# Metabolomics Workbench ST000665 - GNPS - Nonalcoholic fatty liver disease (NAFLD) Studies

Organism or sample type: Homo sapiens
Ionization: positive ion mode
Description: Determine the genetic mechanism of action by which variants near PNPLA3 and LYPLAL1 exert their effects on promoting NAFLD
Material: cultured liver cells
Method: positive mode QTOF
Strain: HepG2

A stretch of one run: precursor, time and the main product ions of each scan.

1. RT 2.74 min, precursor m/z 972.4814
581.2411(160)
637.3043(999)
638.2983(22)
654.3344(220)
972.4688(160)

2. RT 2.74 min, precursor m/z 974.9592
525.1774(82)
581.2438(397)
637.3065(999)
638.3041(112)
654.3309(390)
659.2863(834)
966.4451(70)
974.9596(448)

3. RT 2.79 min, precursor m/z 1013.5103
353.2416(511)
376.3198(270)
581.2665(190)
637.3035(999)
639.2974(205)
654.3409(305)
682.3611(229)
683.3475(300)
683.3790(200)
683.5018(541)
703.5270(256)
704.5128(513)
705.0919(304)
736.4091(592)

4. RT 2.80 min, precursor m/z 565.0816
116.9670(37)
190.8872(23)
195.0370(285)
256.2569(63)
268.9474(20)
310.9954(33)
329.0024(98)
329.0234(23)
347.2267(31)
371.0547(999)
505.1882(89)
505.2188(314)
523.2297(76)

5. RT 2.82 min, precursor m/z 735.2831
379.2819(999)
427.0087(195)
445.0218(30)
735.2814(277)

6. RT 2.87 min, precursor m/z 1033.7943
321.2099(36)
347.2303(74)
677.4911(999)
703.5170(534)
725.4877(38)
725.5106(51)
1033.7827(851)

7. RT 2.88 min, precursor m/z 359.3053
122.1237(75)
135.1170(108)
136.9295(79)
196.9573(71)
249.2488(134)
265.2492(166)
267.2596(388)
286.3111(129)
286.3189(115)
296.2943(727)
314.3037(717)
341.3002(777)
342.0993(999)
342.3015(614)

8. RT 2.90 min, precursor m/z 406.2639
59.0629(41)
100.1127(248)
149.0408(44)
175.0815(63)
207.0301(103)
223.0654(143)
281.0447(200)
297.0791(123)
347.2281(999)
348.2271(45)
365.2284(217)
365.2475(68)
389.1064(106)
389.3148(212)

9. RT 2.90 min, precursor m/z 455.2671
321.2103(999)
335.2264(349)
339.2242(136)
353.2328(60)
377.2320(21)
395.2464(292)
455.2681(568)

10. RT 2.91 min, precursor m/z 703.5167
184.0767(178)
321.2111(205)
344.3019(46)
346.2989(112)
347.2252(334)
395.0744(37)
395.2461(103)
509.3755(109)
541.2488(43)
556.2462(39)
643.4815(126)
666.2021(80)
666.2283(142)
703.5167(999)

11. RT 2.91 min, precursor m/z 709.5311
352.3040(20)
353.1259(41)
353.2552(999)
379.2804(932)
589.2953(26)
700.9396(67)
709.5226(176)

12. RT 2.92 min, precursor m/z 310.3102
99.0473(50)
101.0596(27)
116.9695(75)
149.1267(28)
168.9792(30)
186.0694(31)
195.0343(179)
211.0300(108)
253.1580(37)
275.1662(51)
293.1732(202)
293.1848(26)
293.1930(39)
310.3108(999)

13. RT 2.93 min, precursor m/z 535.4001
89.0574(86)
133.0866(177)
195.0348(172)
238.9961(105)
265.1652(56)
313.3196(115)
341.2395(96)
341.7805(64)
353.2194(81)
475.3095(57)
517.3508(89)
526.8894(239)
526.9041(205)
535.4039(999)

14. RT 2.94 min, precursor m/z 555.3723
122.0711(374)
126.0374(48)
223.0616(69)
224.0646(44)
242.2914(39)
300.0699(36)
355.0668(72)
356.0710(112)
371.0999(97)
372.1041(186)
434.3051(355)
495.3316(50)
497.2811(71)
555.3707(999)

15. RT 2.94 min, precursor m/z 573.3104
195.0356(75)
217.0171(999)
379.2816(128)
573.3085(233)

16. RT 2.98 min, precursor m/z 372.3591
59.0623(999)
100.1114(49)
116.9673(170)
134.9756(34)
165.0714(63)
195.0354(81)
195.0463(41)
196.0394(225)
229.0389(59)
242.1084(61)
268.2923(64)
273.0179(97)
355.1071(724)
355.2123(74)

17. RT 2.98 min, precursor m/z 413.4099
83.0870(98)
100.1128(691)
146.8730(123)
217.0144(112)
232.9817(713)
250.9914(176)
293.0039(999)
293.1760(110)
311.0157(186)
314.3079(136)
353.0241(101)
353.0614(84)
353.2488(135)
413.4098(419)

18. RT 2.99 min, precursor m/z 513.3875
89.0583(110)
133.0876(173)
177.1099(93)
195.0336(236)
199.1208(66)
217.0155(138)
321.2096(230)
335.2357(128)
379.2825(114)
384.2392(69)
395.2460(116)
453.2169(100)
504.8687(439)
513.3854(999)

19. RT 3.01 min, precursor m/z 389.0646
116.9681(302)
134.9783(41)
195.0359(999)
371.0538(183)
389.0645(56)

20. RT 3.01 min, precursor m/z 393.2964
100.1110(46)
149.0234(191)
195.0336(75)
217.0146(23)
217.0208(38)
272.9456(25)
282.2833(52)
306.9249(36)
332.9837(28)
335.2253(56)
335.2500(19)
376.2415(38)
376.2644(287)
393.2988(999)

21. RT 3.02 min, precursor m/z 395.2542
59.0610(23)
98.9372(68)
140.9863(35)
149.0587(24)
196.1212(62)
201.0443(340)
232.9870(22)
303.2727(26)
321.2097(449)
335.2261(689)
339.2193(62)
353.2361(114)
354.2202(37)
395.2542(999)

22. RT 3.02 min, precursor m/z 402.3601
88.0783(75)
100.1109(138)
138.9526(27)
149.0225(57)
231.1402(53)
283.2622(39)
290.0695(119)
342.1030(118)
342.2426(129)
367.2797(89)
384.3279(23)
385.2498(23)
385.3190(69)
402.3635(999)

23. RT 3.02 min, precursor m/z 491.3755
89.0585(129)
117.0883(112)
133.0854(319)
195.0354(168)
195.0553(96)
321.2117(478)
362.2242(196)
373.2375(116)
381.1691(101)
395.2504(239)
431.2381(250)
482.8568(648)
482.8741(424)
491.3769(999)

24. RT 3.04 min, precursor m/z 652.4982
149.0230(47)
177.1058(21)
184.0653(47)
195.0357(127)
309.2788(761)
353.3177(29)
458.3256(25)
518.2411(26)
556.2225(45)
589.2692(101)
635.2944(29)
635.4718(342)
635.5150(29)
652.4908(999)

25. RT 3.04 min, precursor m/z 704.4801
116.9676(6)
124.9992(8)
184.0726(242)
341.3059(17)
347.2372(13)
379.2840(21)
510.2798(20)
510.3663(45)
515.2142(16)
563.4397(17)
704.4878(999)

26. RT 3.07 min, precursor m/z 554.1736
73.0481(36)
207.0316(120)
223.0626(281)
225.0397(28)
267.0004(200)
281.0502(246)
297.0829(77)
341.0185(36)
355.0688(689)
371.1010(999)
445.1174(35)
519.1305(55)
537.1443(75)
554.1696(158)

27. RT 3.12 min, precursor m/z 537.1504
116.9653(102)
195.0363(659)
212.9933(83)
238.9906(87)
281.0446(450)
282.0500(158)
305.0329(99)
347.2468(105)
371.0970(291)
379.2514(330)
403.2240(114)
477.1706(124)
477.2304(144)
477.2499(999)

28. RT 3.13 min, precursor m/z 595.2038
59.0621(166)
184.0680(103)
401.1921(999)
414.9477(42)
447.1994(120)
489.2153(84)
491.1830(39)
515.4183(79)
533.1624(53)
533.2162(88)
535.1976(151)
535.2256(103)
553.1984(72)
595.2025(687)

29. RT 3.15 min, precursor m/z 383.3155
81.0725(72)
83.0899(45)
195.0380(49)
256.9951(45)
273.2540(171)
273.2716(52)
291.2663(161)
323.2250(999)
339.0027(64)
341.2415(166)
365.2004(53)
365.2982(104)
365.3108(86)
366.3198(53)

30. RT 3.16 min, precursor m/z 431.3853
59.0635(42)
116.9690(141)
134.9775(45)
173.1336(31)
195.0364(729)
209.1554(45)
227.1816(56)
228.1941(72)
237.0826(999)
244.1927(188)
311.2973(31)
312.2950(158)
371.2619(89)
431.3867(618)

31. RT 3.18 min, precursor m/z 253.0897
59.0626(375)
88.9368(23)
114.9533(30)
116.9674(646)
134.9780(52)
152.9870(20)
195.0355(999)
253.0875(106)

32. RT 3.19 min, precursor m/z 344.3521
58.0662(33)
133.0857(33)
152.0611(75)
215.0183(34)
228.0956(52)
241.2384(38)
251.0441(41)
268.2991(131)
298.3007(91)
326.3441(32)
327.0131(38)
327.0785(999)
327.2045(152)
344.3503(701)

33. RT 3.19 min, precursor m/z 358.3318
102.0912(50)
152.0579(51)
229.0437(37)
239.0022(25)
247.0465(78)
256.9611(68)
264.2648(37)
266.2530(54)
282.2768(231)
296.3298(92)
300.2896(229)
340.3444(114)
341.0925(999)
358.3295(586)

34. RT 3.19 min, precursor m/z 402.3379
177.1489(40)
275.2635(75)
281.2439(44)
289.0710(126)
290.0692(142)
292.2722(39)
296.2934(193)
302.1381(79)
342.0885(56)
342.2990(357)
367.3079(84)
367.3275(80)
385.3037(215)
402.3381(999)

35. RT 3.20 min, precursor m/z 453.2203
59.0608(35)
156.9628(62)
195.0426(63)
217.0179(291)
239.1489(114)
240.1613(55)
259.0635(683)
327.0794(999)
368.2851(34)
369.1261(585)
375.2309(46)
400.3297(47)
411.1748(676)
453.2138(883)

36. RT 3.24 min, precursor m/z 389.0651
116.9683(290)
134.9787(44)
195.0353(999)
329.2422(69)
371.0559(225)
389.0630(69)

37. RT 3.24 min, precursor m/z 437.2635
59.0624(999)
97.0756(99)
113.0582(36)
150.0322(82)
195.0463(375)
243.0823(366)
256.9594(430)
317.0154(239)
323.1290(91)
396.2385(200)
420.3810(138)
437.2616(903)

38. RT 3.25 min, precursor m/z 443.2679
309.2097(289)
323.2253(999)
324.2284(29)
327.2203(44)
341.2361(207)
383.2469(246)
401.2551(25)
443.2681(284)

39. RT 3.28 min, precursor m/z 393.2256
59.0607(208)
113.1365(102)
116.9882(181)
149.0213(999)
167.0307(183)
195.0343(309)
217.0178(492)
306.9399(167)
352.3029(576)
352.3270(90)
358.2241(226)
376.2584(787)
376.2942(139)
393.2229(308)

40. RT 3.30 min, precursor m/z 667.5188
309.2107(202)
323.2261(357)
327.2158(30)
341.2368(76)
345.3006(25)
367.2881(33)
383.2511(121)
607.2892(32)
607.4965(276)
607.5364(17)
625.5045(17)
649.4905(17)
665.3911(22)
667.5154(999)

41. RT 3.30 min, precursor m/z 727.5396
309.2096(164)
323.2257(114)
327.2186(39)
341.2346(27)
383.2515(78)
441.9894(25)
443.2686(212)
607.4919(129)
667.5133(999)
668.5330(30)
727.5432(84)

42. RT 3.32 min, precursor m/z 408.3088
81.0191(169)
94.0271(78)
149.0226(156)
150.0904(61)
164.1043(89)
178.1207(109)
192.1352(82)
206.1516(127)
220.1663(85)
221.1750(841)
250.1779(999)
266.1738(311)
362.3040(219)
408.3082(591)

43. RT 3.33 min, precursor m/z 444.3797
59.0628(930)
100.1127(119)
310.2137(71)
323.2269(46)
324.2280(142)
328.2238(24)
342.2383(29)
384.2554(47)
444.3770(999)

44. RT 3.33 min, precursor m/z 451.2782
59.0629(999)
119.0997(167)
195.0360(396)
214.9560(100)
257.1020(246)
342.2865(221)
349.2468(127)
350.2439(298)
369.2840(131)
389.2586(493)
390.9733(185)
390.9955(168)
391.0528(101)
434.3294(319)

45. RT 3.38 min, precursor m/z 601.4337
59.0620(129)
195.0358(138)
217.0234(146)
232.9780(119)
413.3185(271)
463.2884(671)
481.2166(325)
481.2877(142)
541.1904(209)
541.2575(211)
541.3284(519)
543.2706(999)
559.3343(312)
601.4286(970)

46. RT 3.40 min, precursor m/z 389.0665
116.9680(284)
134.9776(46)
152.9892(22)
195.0358(999)
371.0547(207)
389.0651(66)

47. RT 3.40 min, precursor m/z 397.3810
149.0236(346)
150.0254(136)
169.1741(59)
197.2021(143)
198.1848(401)
215.2133(184)
225.2362(152)
226.2145(660)
243.2452(100)
254.2417(142)
310.3112(67)
337.2086(125)
380.2174(153)
397.3783(999)

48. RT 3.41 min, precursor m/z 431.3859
116.9672(200)
134.9796(49)
175.1509(42)
181.1578(44)
193.1562(54)
195.0363(815)
228.1938(123)
237.0836(999)
244.2539(106)
245.1683(52)
349.2355(58)
349.2530(46)
371.2297(160)
431.3844(553)

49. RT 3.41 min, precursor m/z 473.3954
88.0759(446)
116.9680(172)
195.0361(912)
201.0482(38)
237.0766(84)
237.0886(77)
279.0927(308)
279.1886(30)
329.0891(66)
353.2343(999)
355.2551(51)
413.2693(110)
456.2263(224)
473.3928(659)

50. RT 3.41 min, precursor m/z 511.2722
59.0619(749)
184.0724(288)
195.0284(296)
217.0125(469)
217.0201(521)
317.2002(315)
349.2392(963)
349.2497(264)
370.3351(816)
390.9729(979)
391.2433(560)
407.2775(999)
451.2384(300)
451.3269(451)

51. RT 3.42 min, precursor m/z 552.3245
100.1145(158)
104.1074(236)
184.0747(999)
297.2733(92)
369.3543(89)
411.3470(337)
428.9866(134)
431.2243(57)
432.2463(349)
442.9974(58)
492.1803(184)
492.2591(102)
534.3887(569)
552.3216(293)

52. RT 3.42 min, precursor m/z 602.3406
195.0360(275)
217.0197(500)
220.1690(67)
221.1752(370)
232.9801(78)
250.1744(228)
250.9899(90)
266.1703(120)
349.2449(85)
362.2982(159)
408.3077(566)
543.2644(999)
544.2725(397)
602.3362(790)

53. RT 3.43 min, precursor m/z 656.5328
89.0628(23)
133.0858(57)
184.0695(14)
195.0349(21)
221.1418(19)
415.2571(41)
572.3878(43)
596.1954(25)
621.4440(51)
639.3101(124)
639.3484(203)
639.4294(26)
639.5007(189)
656.5295(999)

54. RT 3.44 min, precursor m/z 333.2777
116.9670(74)
139.1213(20)
149.0217(95)
207.1311(74)
315.2010(153)
316.2442(230)
333.2755(999)

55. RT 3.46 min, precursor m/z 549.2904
184.0725(31)
195.0387(95)
217.0161(286)
217.0414(34)
238.9992(999)
349.2383(82)
355.2612(493)
355.3680(150)
431.2437(142)
447.2275(32)
489.0349(101)
489.2893(336)
526.1990(70)

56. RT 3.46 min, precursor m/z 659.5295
89.0637(25)
133.0846(50)
177.1115(36)
326.3069(48)
349.2435(999)
367.2539(232)
642.4659(37)
650.9758(108)
659.5272(597)

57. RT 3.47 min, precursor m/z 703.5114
59.0641(13)
89.0571(12)
133.0870(47)
149.0240(21)
177.1113(37)
184.0712(134)
195.0378(12)
265.1579(56)
390.0771(34)
415.2517(18)
485.2891(19)
509.3321(44)
694.9996(137)
703.5067(999)

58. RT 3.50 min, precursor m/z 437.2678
59.0622(999)
149.0231(111)
150.0253(67)
195.0362(274)
243.0867(78)
256.9637(893)
274.9759(189)
304.8978(72)
316.9837(232)
355.2575(878)
377.0578(115)
377.3012(142)
392.2910(190)
420.3131(94)

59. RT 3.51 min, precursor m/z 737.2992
184.0726(24)
232.9824(52)
324.9019(46)
342.9146(24)
427.0118(897)
445.0196(181)
734.9339(21)
737.2964(999)

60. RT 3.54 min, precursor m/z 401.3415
95.0858(26)
157.0998(13)
175.1113(34)
177.1269(14)
253.1976(11)
289.0658(25)
297.3333(18)
315.2690(15)
317.2854(11)
341.0957(12)
355.3317(12)
365.3199(44)
383.3326(377)
401.3391(999)

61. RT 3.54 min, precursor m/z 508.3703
116.9679(71)
134.9753(20)
195.0354(389)
217.0156(21)
314.3429(999)
379.1720(59)
388.2503(21)
435.2350(22)
491.2832(25)
491.3028(67)
491.3197(23)
508.3720(326)

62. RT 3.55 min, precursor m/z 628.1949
207.0358(80)
223.0643(284)
267.0010(193)
268.2991(56)
281.0524(290)
297.0794(59)
341.0190(270)
355.0699(924)
371.1042(999)
429.0936(165)
445.1178(290)
593.1561(71)
611.1895(79)
628.1964(476)

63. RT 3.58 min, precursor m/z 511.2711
59.0618(219)
184.0706(59)
195.0300(220)
256.3035(91)
306.8802(115)
317.1673(70)
370.3368(118)
390.9717(913)
408.9915(106)
451.2464(186)
469.0029(142)
493.3673(87)
494.3051(88)
511.2779(999)

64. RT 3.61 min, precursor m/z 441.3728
59.0643(12)
149.0973(16)
153.0041(26)
195.0408(20)
256.3001(17)
321.2122(162)
364.1937(21)
380.9525(19)
381.2371(57)
382.2160(13)
383.3043(115)
406.2431(10)
424.3812(35)
441.3737(999)

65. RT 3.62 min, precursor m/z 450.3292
116.9682(164)
134.9793(28)
195.0358(999)
256.3000(360)
450.3300(158)

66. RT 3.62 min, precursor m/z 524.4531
133.0878(102)
175.0945(31)
177.1078(55)
184.0737(281)
239.1444(36)
256.3009(161)
283.1747(82)
286.2993(43)
288.3109(86)
330.3377(85)
506.3618(40)
506.3777(53)
507.4226(767)
524.4517(999)

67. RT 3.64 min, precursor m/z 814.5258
184.0745(53)
339.2916(24)
462.3038(10)
503.3936(12)
517.3896(11)
637.4849(43)
655.4931(113)
673.5028(113)
760.4892(15)
778.5103(48)
778.5381(29)
796.4933(27)
796.5259(185)
814.5286(999)

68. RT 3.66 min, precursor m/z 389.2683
116.9679(296)
134.9781(40)
149.0235(52)
195.0358(999)
371.0535(223)

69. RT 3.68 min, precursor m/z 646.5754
184.0701(22)
256.2986(999)
257.2966(22)
379.2107(21)
452.4062(23)
453.2807(37)
527.3558(22)
555.3450(70)
629.4256(51)
646.5767(189)

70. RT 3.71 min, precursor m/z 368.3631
59.0624(999)
81.0693(84)
145.1031(93)
146.1035(72)
148.1205(54)
149.0244(96)
159.1161(81)
160.1186(70)
161.1312(86)
173.1310(80)
195.0359(65)
227.1826(65)
260.2434(57)
333.2036(92)

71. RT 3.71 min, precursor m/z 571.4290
89.0608(58)
133.0861(97)
177.1120(76)
195.0359(157)
221.1377(32)
286.3126(41)
341.3436(29)
372.2331(20)
385.3625(23)
428.2630(35)
436.7773(38)
554.4077(25)
562.9149(318)
571.4293(999)

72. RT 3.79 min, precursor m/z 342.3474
59.0626(999)
100.1089(45)
171.0599(33)
180.9804(40)
195.0321(70)
195.0432(21)
254.2882(32)
284.2946(273)
301.0806(86)
314.0853(44)
324.3262(54)
325.1744(36)
342.3423(433)

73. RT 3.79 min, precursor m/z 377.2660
57.0719(43)
98.9806(57)
116.9684(29)
149.0231(637)
167.0356(153)
195.0331(75)
256.9636(859)
268.2747(210)
274.9769(177)
279.1632(126)
286.2803(34)
317.0255(48)
342.3081(999)
360.3196(627)

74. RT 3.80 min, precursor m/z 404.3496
159.1117(51)
179.1337(41)
181.0106(41)
185.1247(125)
242.2765(135)
242.2933(188)
277.2118(76)
283.2637(402)
341.3014(75)
369.2702(157)
369.3041(216)
369.3322(59)
386.3441(100)
404.3515(999)

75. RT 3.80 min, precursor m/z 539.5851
59.0638(32)
104.1103(24)
213.0038(22)
242.2785(101)
256.2978(999)
479.2623(452)
539.5843(130)

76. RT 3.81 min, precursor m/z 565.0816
116.9668(30)
192.9001(21)
195.0359(254)
268.9492(23)
294.9997(32)
310.9962(52)
329.0081(116)
353.0494(32)
371.0526(999)
565.0883(62)

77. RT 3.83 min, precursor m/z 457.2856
59.0621(20)
232.9810(30)
289.0983(133)
293.0050(42)
314.9876(33)
323.2232(121)
345.1614(321)
396.9886(79)
397.2675(51)
401.2241(999)
457.2859(798)

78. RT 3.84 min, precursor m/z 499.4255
59.0629(489)
101.1175(19)
217.0206(28)
328.3021(23)
335.0491(23)
344.9326(24)
351.0829(48)
373.9806(74)
379.2269(37)
391.9890(38)
404.0212(51)
439.3104(93)
439.3275(27)
499.4266(999)

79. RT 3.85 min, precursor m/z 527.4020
89.0622(110)
133.0836(108)
177.1111(88)
221.1370(72)
284.2946(35)
286.3105(35)
327.2018(154)
328.2073(125)
384.2324(52)
449.2215(35)
459.2892(36)
467.3107(90)
518.8857(306)
527.3986(999)

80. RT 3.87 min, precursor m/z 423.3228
88.0764(499)
127.1275(18)
149.0218(97)
150.0237(39)
172.9396(31)
177.1652(32)
195.0315(67)
214.9875(52)
220.9695(24)
285.3126(13)
302.9745(28)
363.2570(186)
405.3468(64)
423.3231(999)

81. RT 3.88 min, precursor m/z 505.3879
89.0595(75)
133.0856(156)
146.0937(64)
177.1100(111)
195.0333(128)
221.1351(84)
341.3426(63)
353.2226(46)
362.2262(123)
370.7469(84)
397.2356(39)
459.2860(118)
496.8723(699)
505.3887(999)

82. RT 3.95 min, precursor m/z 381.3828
154.9336(90)
172.9418(102)
195.0342(168)
200.9715(119)
238.9960(112)
260.9548(243)
261.0412(97)
270.3232(79)
301.0699(63)
321.2097(162)
363.2833(321)
363.3424(69)
364.3167(80)
381.3801(999)

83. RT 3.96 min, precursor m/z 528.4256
88.0722(32)
109.1037(89)
155.1080(127)
195.0346(48)
229.1426(477)
242.2800(35)
311.2512(60)
339.2875(308)
339.2983(123)
493.3866(999)
493.4168(25)
528.4328(465)

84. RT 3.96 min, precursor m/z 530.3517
116.9682(110)
134.9769(35)
152.9888(45)
195.0356(999)
341.2855(22)

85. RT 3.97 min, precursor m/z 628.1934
207.0320(56)
223.0627(247)
266.9985(171)
281.0500(187)
285.0128(31)
297.0819(70)
341.0170(168)
355.0688(917)
371.1001(999)
429.0879(168)
445.1199(251)
593.1536(68)
611.1688(53)
628.1931(540)

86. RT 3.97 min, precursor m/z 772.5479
184.0732(390)
461.3542(26)
595.4684(39)
613.4730(27)
613.4902(101)
631.4814(51)
631.5070(41)
754.5364(999)

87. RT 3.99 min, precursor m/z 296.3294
83.0883(27)
116.9678(81)
117.9711(33)
149.0233(297)
166.0108(71)
184.0169(30)
195.0348(105)
196.0434(38)
205.0873(46)
237.0862(34)
238.0847(111)
279.1594(50)
279.1861(35)
296.3300(999)

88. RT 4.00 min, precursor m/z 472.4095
59.0616(233)
59.0690(141)
301.1336(208)
351.9216(90)
411.9190(146)
412.0493(97)
412.2843(97)
413.2610(999)
413.2864(49)
472.4048(642)

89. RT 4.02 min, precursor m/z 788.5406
125.0019(5)
184.0728(124)
398.2422(7)
595.3446(7)
603.5130(15)
603.5424(5)
611.4696(11)
629.4753(13)
647.4827(34)
752.5405(7)
770.4806(17)
770.5322(38)
771.4767(6)
788.5341(999)

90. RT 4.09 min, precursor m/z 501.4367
59.0616(155)
111.0533(41)
111.0918(999)
195.0319(42)
337.0049(22)
375.9537(23)
413.2705(24)
441.2345(25)
441.2953(38)
441.3181(81)
441.3369(175)
466.2874(26)
484.3004(39)
501.4442(267)

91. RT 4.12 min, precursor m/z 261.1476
54.9916(50)
98.9751(999)
99.9782(258)
140.0029(150)
140.9574(60)
141.0006(161)
149.0212(83)
158.9945(107)
159.0346(353)
159.9987(161)
201.0255(199)
201.0319(48)
201.0539(48)
261.1499(82)
